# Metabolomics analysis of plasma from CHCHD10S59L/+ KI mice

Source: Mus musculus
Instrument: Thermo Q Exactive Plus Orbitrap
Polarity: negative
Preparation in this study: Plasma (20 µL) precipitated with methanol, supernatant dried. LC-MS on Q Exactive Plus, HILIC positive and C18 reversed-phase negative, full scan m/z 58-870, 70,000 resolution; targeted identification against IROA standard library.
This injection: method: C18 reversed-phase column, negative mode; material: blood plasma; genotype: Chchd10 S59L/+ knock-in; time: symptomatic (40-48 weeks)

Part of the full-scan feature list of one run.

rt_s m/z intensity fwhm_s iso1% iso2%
822 697.098 1.9e5 4 - -
822 118.932 1.7e5 79 - -
822 579.096 1.2e5 3 - -
822 703.115 1.1e5 5 - -
822 372.125 9.7e4 3 - -
822 623.093 8.5e4 5 - -
822 511.108 8.2e4 3 - -
822 771.102 7.8e4 3 - -
822 414.136 7.3e4 2 - -
822 409.170 7.2e4 3 - -
822 389.273 7.2e4 5 - -
822 377.128 7.0e4 2 - -
822 429.302 1.5e5 2 - -
822 224.185 8.8e4 3 - -
822 385.260 7.5e4 5 - -
822 325.133 6.0e4 2 - -
822 743.326 5.7e4 2 - -
823 365.270 1.6e5 4 - -
823 555.106 7.9e4 3 - -
823 341.182 6.5e4 3 - -
823 183.011 6.1e4 9 - -
823 759.068 5.3e4 4 - -
823 698.101 6.8e4 3 - -
823 149.027 5.8e4 23 - -
823 535.266 6.0e4 3 - -
824 513.284 9.6e4 2 - -
824 313.239 2.8e5 3 29 -
824 433.334 1.0e5 3 - -
824 340.286 7.7e4 5 - -
824 515.131 1.6e5 32 - -
824 115.954 1.1e5 4 - -
824 256.847 6.5e4 8 - -
824 381.227 6.4e4 2 - -
825 503.300 1.9e5 3 36 -
825 146.922 9.1e4 2 - -
825 182.977 7.0e4 3 - -
825 339.233 6.9e4 2 - -
825 302.900 5.4e4 8 - -
825 323.154 1.3e5 16 - -
825 299.223 8.5e4 4 - -
825 285.208 5.6e4 5 - -
825 413.222 5.4e4 2 - -
826 473.365 7.3e4 3 - -
826 516.898 6.3e4 3 - -
826 636.350 5.7e4 10 - -
826 380.160 1.8e5 34 - -
826 341.270 1.3e5 4 - -
826 566.347 1.3e5 15 - -
826 441.127 9.3e4 8 - -
826 448.148 7.3e4 6 - -
826 112.953 5.7e4 8 - -
826 465.323 5.5e4 1 - -
826 115.887 1.2e5 6 - -
826 457.318 8.6e4 5 - -
827 353.231 2.0e5 3 - -
827 536.885 5.7e4 5 - -
827 443.302 2.7e5 3 - -
827 583.119 7.7e4 10 - -
827 600.856 7.5e4 7 - -
827 376.904 6.5e4 26 - -
827 437.291 1.8e5 3 23 -
827 146.923 9.7e4 1 - -
827 375.258 7.8e4 18 - -
827 431.319 7.5e4 4 - -
827 640.840 6.9e4 21 - -
827 577.101 5.9e4 7 - -
827 277.218 6.4e4 4 - -
827 188.100 6.2e4 8 - -
827 354.235 5.5e4 3 - -
828 437.328 1.7e5 4 - -
828 403.247 1.2e5 3 32 -
828 327.291 8.1e4 7 - -
828 471.235 6.3e4 2 - -
828 400.910 5.9e4 10 - -
828 407.282 1.4e5 7 - -
828 314.168 7.5e4 12 - -
828 651.107 5.9e4 8 - -
828 325.275 8.5e4 7 - -
828 113.016 6.6e4 3 - -
828 417.304 5.3e4 5 - -
829 393.268 1.2e5 5 - -
829 146.922 1.0e5 3 - -
829 438.331 6.9e4 2 - -
829 600.839 5.9e4 3 - -
829 189.931 5.8e4 26 - -
829 281.088 5.5e4 21 - -
829 135.894 7.1e4 5 - -
829 211.918 6.1e4 11 - -
830 312.255 2.2e5 3 25 -
830 411.312 7.7e4 6 - -
830 634.891 5.5e4 3 - -
830 232.932 5.5e4 1 - -
830 400.344 5.4e4 3 - -
830 325.148 1.5e5 18 - -
830 435.275 6.7e4 7 - -
830 380.242 5.8e4 4 - -
830 270.862 7.9e4 3 - -
830 379.286 7.9e4 2 - -
830 112.953 5.8e4 7 - -
830 150.947 5.3e4 6 - -
